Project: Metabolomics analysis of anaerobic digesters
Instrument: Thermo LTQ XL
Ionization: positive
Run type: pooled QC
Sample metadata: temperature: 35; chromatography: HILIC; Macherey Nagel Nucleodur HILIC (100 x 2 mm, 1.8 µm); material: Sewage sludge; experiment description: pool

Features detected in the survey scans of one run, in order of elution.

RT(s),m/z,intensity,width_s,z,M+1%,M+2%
600,196.901,9.9e3,5,-,-,-
601,303.073,2.7e5,13,1,7,9
601,303.089,4.5e4,12,-,-,-
601,303.045,4.1e4,15,-,-,-
601,301.847,1.2e4,7,-,-,-
601,391.284,1.2e4,12,-,-,-
602,303.084,7.1e4,17,-,-,-
602,303.080,7.0e4,10,-,-,-
602,302.915,4.1e4,18,-,-,-
602,320.083,2.6e4,16,-,-,-
602,323.093,2.1e4,17,-,-,-
603,304.063,6.3e4,12,-,-,-
603,303.095,3.3e4,20,-,-,-
603,286.090,2.0e4,28,-,-,-
604,320.102,5.0e4,12,-,-,-
604,144.101,2.0e4,13,-,-,-
605,643.085,1.6e4,11,-,-,-
606,286.119,1.1e5,14,-,-,-
606,570.163,9.3e4,31,-,-,-
606,286.106,8.7e4,32,1,15,-
606,303.054,7.4e4,18,-,-,-
606,320.113,1.9e4,9,-,-,-
606,307.067,1.4e4,17,-,-,-
606,401.036,1.3e4,14,-,-,-
606,260.160,1.2e4,10,-,-,-
606,348.126,1.1e4,7,-,-,-
607,268.103,1.9e5,36,1,11,-
607,146.094,2.7e4,19,-,-,-
607,303.124,1.5e4,6,-,-,-
607,326.066,1.3e4,4,-,-,-
607,303.093,2.9e4,17,-,-,-
607,303.040,2.7e4,9,-,-,-
607,303.032,2.3e4,15,-,-,-
607,151.096,2.0e4,8,-,-,-
607,376.157,1.2e4,7,-,-,-
608,303.054,4.8e4,5,-,-,-
608,359.203,1.3e4,17,-,-,-
608,193.143,1.3e4,24,-,-,-
608,370.295,1.1e4,10,-,-,-
610,303.061,1.3e5,6,-,-,-
610,305.057,2.0e4,6,-,-,-
610,229.154,2.0e4,24,-,-,-
610,343.019,1.9e4,34,-,-,-
610,207.159,1.4e4,6,-,-,-
610,83.060,1.1e4,6,-,-,-
611,277.052,2.1e4,15,-,-,-
611,164.098,1.6e4,14,-,-,-
612,341.023,2.6e5,29,-,-,-
612,382.041,2.4e4,8,-,-,-
612,269.097,1.5e4,19,-,-,-
613,325.072,5.9e4,4,-,-,-
613,285.973,2.0e4,47,-,-,-
613,132.101,1.8e4,26,-,-,-
613,571.167,1.6e4,21,-,-,-
613,164.093,1.3e4,12,-,-,-
615,164.106,8.4e4,9,-,-,-
615,178.125,4.4e4,20,-,-,-
615,554.209,2.3e4,17,-,-,-
615,555.204,1.6e4,12,-,-,-
615,164.106,8.7e4,5,-,-,-
615,164.116,4.9e4,21,-,-,-
615,164.103,4.9e4,8,-,-,-
615,330.151,4.0e4,14,-,-,-
615,183.047,1.9e4,16,-,-,-
615,255.955,9.6e3,12,-,-,-
615,438.958,9.0e3,14,-,-,-
616,123.091,9.6e4,15,-,-,-
616,268.097,7.3e4,7,-,-,-
616,263.178,6.3e4,11,-,-,-
616,289.113,3.5e4,26,-,-,-
616,114.091,2.2e4,12,-,-,-
616,101.071,2.1e4,11,-,-,-
616,199.001,1.3e4,12,-,-,-
617,281.189,2.3e4,11,-,-,-
617,146.099,1.9e4,10,-,-,-
617,199.039,1.7e4,19,-,-,-
617,431.206,1.5e4,14,-,-,-
617,316.960,1.3e4,4,-,-,-
617,435.201,9.7e3,6,-,-,-
617,242.423,9.2e3,11,-,-,-
617,98.975,9.0e3,9,-,-,-
618,116.070,2.0e5,9,-,-,-
618,192.141,1.0e5,21,-,-,-
618,401.177,1.0e5,11,1,17,11
618,553.209,5.8e4,13,-,-,-
618,451.213,3.0e4,13,-,-,-
618,136.940,2.3e4,17,-,-,-
618,211.505,2.1e4,13,-,-,-
618,158.012,2.1e4,19,-,-,-
618,268.083,2.0e4,6,-,-,-
618,99.092,1.4e4,7,-,-,-
619,88.075,2.2e5,33,-,-,-
619,364.091,4.5e4,26,-,-,-
619,610.180,4.4e4,9,-,-,-
619,611.172,3.6e4,12,-,-,-
619,297.966,3.5e4,15,-,-,-
619,571.219,2.9e4,18,-,-,-
619,246.206,2.7e4,15,-,-,-
619,286.095,2.4e4,11,-,-,-
619,286.135,2.1e4,19,-,-,-
619,608.119,1.6e4,10,-,-,-
619,226.122,1.2e4,13,-,-,-
619,184.045,1.2e4,13,-,-,-
619,525.864,1.1e4,8,-,-,-
620,146.095,1.7e4,18,-,-,-
620,305.072,1.6e4,9,-,-,-
620,254.938,1.4e4,11,-,-,-
620,324.060,1.2e4,9,-,-,-
621,181.028,7.7e4,14,-,-,-
621,176.139,7.7e4,12,-,-,-
621,324.077,1.9e4,11,-,-,-
622,60.044,3.0e5,6,-,-,-
622,286.129,3.1e4,13,-,-,-
622,150.094,2.8e4,13,-,-,-
622,196.952,2.8e4,11,-,-,-
622,165.107,2.2e4,24,-,-,-
622,344.176,1.1e4,9,-,-,-
622,256.939,1.3e5,17,-,-,-
622,237.944,5.1e4,16,-,-,-
622,286.126,4.0e4,11,-,-,-
622,286.100,3.8e4,7,-,-,-
622,196.918,3.2e4,18,-,-,-
622,204.141,2.5e4,26,-,-,-
622,305.087,2.4e4,12,-,-,-
622,255.939,1.8e4,19,-,-,-
622,354.059,1.8e4,13,-,-,-
622,246.145,1.7e4,11,-,-,-
622,378.979,1.6e4,11,-,-,-
623,609.175,2.1e5,11,-,-,-
623,140.001,1.1e5,13,-,-,-
623,158.996,4.3e4,19,-,-,-
623,266.157,2.1e4,15,-,-,-
623,164.121,1.9e4,23,-,-,-
623,527.194,1.3e4,13,-,-,-
624,164.114,7.5e4,13,-,-,-
624,219.017,4.9e4,18,-,-,-
624,286.130,3.5e4,6,-,-,-
624,384.082,2.8e4,5,-,-,-
624,279.159,1.6e4,18,-,-,-
624,253.939,1.4e4,14,-,-,-
624,75.099,1.1e4,16,-,-,-
625,64.015,1.0e5,8,-,-,-
625,402.209,5.9e4,4,-,-,-
625,90.055,3.6e4,9,-,-,-
625,218.033,1.9e4,18,-,-,-
625,286.044,1.6e4,19,-,-,-
625,191.102,1.2e4,4,-,-,-
626,286.122,7.0e4,16,-,-,-
626,562.167,6.8e4,4,-,-,-
626,524.212,6.5e4,4,-,-,-
626,288.117,4.5e4,6,-,-,-
626,212.087,3.3e4,19,-,-,-
626,81.988,2.0e4,9,-,-,-
626,207.159,1.5e4,21,-,-,-
626,151.096,1.1e4,8,-,-,-
627,477.204,1.8e5,5,1,22,-
627,239.100,1.1e5,4,-,-,-
627,239.112,8.6e4,11,-,-,-
627,326.067,6.9e4,4,-,-,-
627,506.200,4.4e4,6,-,-,-
627,541.166,3.9e4,5,-,-,-
627,242.284,3.3e4,28,1,22,-
627,222.152,1.9e4,11,-,-,-
627,170.128,1.8e4,19,-,-,-
628,546.193,2.7e5,4,1,18,-
628,499.186,2.1e5,4,1,18,-
628,515.159,5.6e4,4,-,-,-
628,242.087,4.5e4,17,-,-,-
628,563.147,2.8e4,4,-,-,-
629,277.053,2.2e4,5,-,-,-
629,451.149,1.8e4,5,-,-,-
629,325.050,2.1e5,9,-,-,-
629,299.044,1.3e5,6,-,-,-
629,311.094,2.5e4,12,-,-,-
630,593.201,2.7e5,5,-,-,-
630,568.175,1.7e5,5,1,22,-
630,521.167,6.4e4,9,-,-,-
630,140.068,6.2e4,7,-,-,-
630,80.948,5.8e4,10,-,-,-
630,310.099,5.3e4,4,-,-,-
630,239.117,5.0e4,10,-,-,-
630,239.096,4.6e4,9,-,-,-
630,595.198,4.1e4,5,-,-,-
630,331.079,3.2e4,4,-,-,-
630,239.053,2.5e4,10,-,-,-
630,386.073,1.9e4,4,-,-,-
631,347.032,7.9e4,10,-,-,-
631,543.149,7.0e4,7,-,-,-
631,590.157,5.7e4,5,-,-,-
631,146.093,2.9e4,9,-,-,-
631,134.018,2.9e4,5,-,-,-
631,261.075,2.6e4,6,-,-,-
631,381.047,2.6e4,8,-,-,-
632,239.094,4.1e4,10,-,-,-
632,341.029,2.3e4,5,-,-,-
632,672.162,2.0e4,6,-,-,-
632,327.045,1.7e4,8,-,-,-
633,263.084,1.7e5,10,1,7,-
633,262.084,2.7e4,10,-,-,-
633,240.999,2.6e4,8,-,-,-
633,707.158,2.2e4,4,-,-,-
634,529.078,1.4e5,11,1,21,-
634,369.014,3.9e4,17,-,-,-
634,625.153,3.4e4,7,-,-,-
634,222.005,2.8e4,20,-,-,-
634,122.964,1.5e4,11,-,-,-
635,268.990,6.6e4,5,-,-,-
635,268.098,5.0e4,16,-,-,-
635,187.031,3.8e4,8,-,-,-
635,501.119,2.8e4,8,-,-,-
635,66.150,2.6e4,13,-,-,-
635,268.083,2.1e4,8,-,-,-
636,331.080,8.8e4,6,-,-,-
636,186.984,4.5e4,24,-,-,-
636,80.948,1.1e5,23,-,-,-
637,447.076,2.7e5,11,1,14,-
637,82.026,1.0e5,37,-,-,-
637,611.082,9.0e4,12,-,-,-
637,450.649,2.4e4,17,-,-,-
638,186.990,1.7e5,6,-,-,-
638,90.976,5.3e4,8,-,-,-
638,186.982,4.3e4,18,-,-,-
638,187.009,3.5e4,21,-,-,-
639,331.081,8.3e4,16,-,-,-
639,187.004,7.9e4,4,-,-,-
639,186.979,3.8e4,16,-,-,-
639,162.951,3.7e4,7,-,-,-
639,105.242,1.7e4,9,-,-,-
640,187.003,1.1e5,23,-,-,-
640,269.011,6.3e4,14,-,-,-
640,542.121,2.2e4,12,-,-,-
641,352.005,2.1e5,28,-,-,-
641,146.018,1.7e5,11,-,-,-
641,693.086,4.1e4,14,-,-,-
641,82.945,3.4e4,26,-,-,-
641,187.032,3.1e4,5,-,-,-
641,268.935,2.1e4,12,-,-,-
642,268.991,8.9e4,20,-,-,-
642,268.980,3.5e4,27,-,-,-
642,283.048,1.9e4,12,-,-,-
643,104.989,2.5e5,8,-,-,-
643,186.988,1.2e5,16,-,-,-
643,64.014,9.1e4,7,-,-,-
643,104.977,7.5e4,4,-,-,-
643,268.984,7.2e4,13,-,-,-
643,269.009,5.5e4,10,-,-,-
643,186.977,3.7e4,23,-,-,-
643,679.015,1.6e5,18,1,19,-
643,331.077,4.4e4,6,-,-,-
643,326.067,2.6e4,22,-,-,-
644,104.961,1.0e5,18,-,-,-
644,104.984,5.2e4,18,-,-,-
644,448.979,3.8e4,22,-,-,-
644,61.310,3.3e4,13,-,-,-
644,495.086,3.2e4,18,-,-,-
644,75.085,1.6e4,21,-,-,-
645,172.979,3.3e4,28,-,-,-
645,256.939,3.3e4,13,-,-,-
645,66.150,3.0e4,29,-,-,-
646,435.009,3.7e4,17,-,-,-
646,346.052,3.5e4,11,-,-,-
646,350.993,3.4e4,14,-,-,-
646,268.973,3.1e4,10,-,-,-
646,374.962,2.1e4,9,-,-,-
646,51.115,1.6e4,7,-,-,-
647,271.002,9.6e4,25,-,-,-
647,188.999,8.7e4,28,-,-,-
648,186.992,2.7e5,15,-,-,-
648,516.010,1.1e5,15,-,-,-
648,761.018,6.3e4,23,-,-,-
648,353.006,4.3e4,26,-,-,-
648,543.982,3.3e4,8,-,-,-
648,90.976,3.1e4,33,-,-,-
648,105.003,2.9e4,31,-,-,-
648,584.984,2.9e4,9,-,-,-
648,105.117,2.0e4,14,-,-,-
649,244.954,1.1e5,44,-,-,-
649,186.987,8.1e4,16,-,-,-
649,269.011,6.2e4,14,-,-,-
649,254.983,6.2e4,25,-,-,-
649,65.013,4.2e4,11,-,-,-
649,391.103,3.7e4,18,-,-,-
649,413.084,3.7e4,28,-,-,-
649,599.016,2.9e4,7,-,-,-
649,164.947,2.4e4,7,-,-,-
649,194.740,2.3e4,53,-,-,-
649,104.972,2.0e4,9,-,-,-
649,434.008,1.4e5,23,-,-,-
649,594.203,7.0e4,30,-,-,-
649,268.977,3.7e4,13,-,-,-
649,61.310,2.9e4,6,-,-,-
649,105.039,2.7e4,5,-,-,-
649,508.990,2.4e4,27,-,-,-
650,268.993,1.4e5,11,-,-,-
650,186.984,4.1e4,22,-,-,-
650,351.009,3.4e4,14,-,-,-
650,104.976,2.7e4,5,-,-,-
650,490.963,2.4e4,24,-,-,-
650,156.948,2.2e4,5,-,-,-
650,99.092,1.8e4,13,-,-,-
650,189.969,1.6e4,7,-,-,-
652,142.938,1.3e5,10,-,-,-
652,658.090,4.7e4,22,-,-,-
652,292.959,3.3e4,33,-,-,-
652,374.963,2.5e4,16,-,-,-
653,187.006,4.6e4,23,-,-,-
653,128.953,4.0e4,12,-,-,-
653,530.982,2.4e4,6,-,-,-
654,146.018,1.7e5,16,-,-,-
654,164.920,1.2e5,10,-,-,-
654,187.001,1.0e5,24,-,-,-
654,328.926,8.9e4,7,-,-,-
654,226.988,5.5e4,12,-,-,-
654,410.930,4.2e4,13,-,-,-
655,246.923,7.6e4,13,-,-,-
655,166.016,4.7e4,10,-,-,-
655,268.985,4.0e4,12,-,-,-
655,246.951,3.7e4,53,-,-,-
655,408.960,3.3e4,25,-,-,-
656,287.116,1.0e5,16,-,-,-
656,326.957,3.4e4,43,-,-,-
656,453.082,3.0e4,17,-,-,-
656,484.124,1.9e4,10,-,-,-
656,366.975,7.4e4,68,-,-,-
656,451.153,3.7e4,12,-,-,-
656,414.077,2.8e4,27,-,-,-
656,492.932,2.8e4,15,-,-,-
656,107.966,1.6e4,10,-,-,-
657,186.999,1.9e5,34,-,-,-
657,269.006,1.1e5,3,-,-,-
657,463.625,4.4e4,13,1,42,-
657,258.131,3.9e4,17,-,-,-
657,495.087,3.4e4,18,-,-,-
657,61.310,3.1e4,20,-,-,-
657,326.067,3.0e4,16,-,-,-
657,198.185,2.3e4,6,-,-,-
657,325.069,1.9e4,9,-,-,-
657,93.809,1.8e4,32,-,-,-
658,134.966,2.7e4,8,-,-,-
658,238.952,1.9e4,17,-,-,-
658,140.001,1.8e4,8,-,-,-
658,124.087,1.7e4,9,-,-,-
659,88.076,8.7e4,6,-,-,-
661,187.998,3.5e5,14,-,-,-
661,599.171,2.3e4,9,-,-,-
662,464.127,3.6e4,13,-,-,-
662,308.106,2.6e4,8,-,-,-
662,451.646,3.7e4,47,-,-,-
662,105.005,2.5e4,14,-,-,-
662,187.012,1.9e4,10,-,-,-
662,62.981,1.4e4,15,-,-,-
663,391.103,3.3e4,18,-,-,-
663,286.120,2.7e4,7,-,-,-
663,761.018,2.3e4,6,-,-,-
663,740.095,1.6e4,8,-,-,-
664,186.987,5.0e4,14,-,-,-
664,413.085,4.2e4,26,-,-,-
664,268.974,2.1e4,18,-,-,-
665,576.086,7.9e4,35,-,-,-
665,122.964,2.8e4,14,-,-,-
665,406.072,1.5e4,9,-,-,-
666,287.116,1.9e5,16,-,-,-
666,344.984,1.0e5,67,-,-,-
666,105.023,7.1e4,4,-,-,-
666,162.950,5.3e4,23,-,-,-
666,303.068,4.6e4,4,-,-,-
666,679.176,2.6e4,30,-,-,-
666,186.973,2.3e4,13,-,-,-
666,156.948,1.6e4,11,-,-,-
667,165.109,3.3e4,13,-,-,-
667,435.009,2.2e4,9,-,-,-
667,428.054,2.0e4,5,-,-,-
667,186.958,1.7e4,12,-,-,-
668,286.107,2.1e4,10,-,-,-
668,164.948,1.9e4,12,-,-,-
668,432.981,1.4e4,6,-,-,-
669,64.001,2.6e4,22,-,-,-
669,269.013,2.5e4,7,-,-,-
669,496.080,2.3e4,18,-,-,-
669,606.626,2.0e4,15,-,-,-
669,187.032,2.0e4,10,-,-,-
669,64.022,1.8e4,3,-,-,-
669,332.074,7.3e4,36,-,-,-
669,268.099,2.9e4,10,-,-,-
669,164.029,1.8e4,15,-,-,-
670,80.948,1.0e5,40,-,-,-
670,530.981,1.2e4,7,-,-,-
671,464.127,5.5e4,3,2,35,-
672,452.634,6.9e4,9,-,-,-
672,62.060,1.6e4,12,-,-,-
672,173.788,1.5e4,6,-,-,-
672,374.961,1.4e4,7,-,-,-
673,308.087,5.4e4,32,-,-,-
673,443.627,4.8e4,4,2,56,-
673,442.927,2.5e4,26,-,-,-
673,161.092,1.0e4,7,-,-,-
674,494.083,2.1e5,57,-,-,-
674,331.081,1.0e5,10,-,-,-
674,426.988,4.8e4,16,-,-,-
674,371.079,3.4e4,40,-,-,-
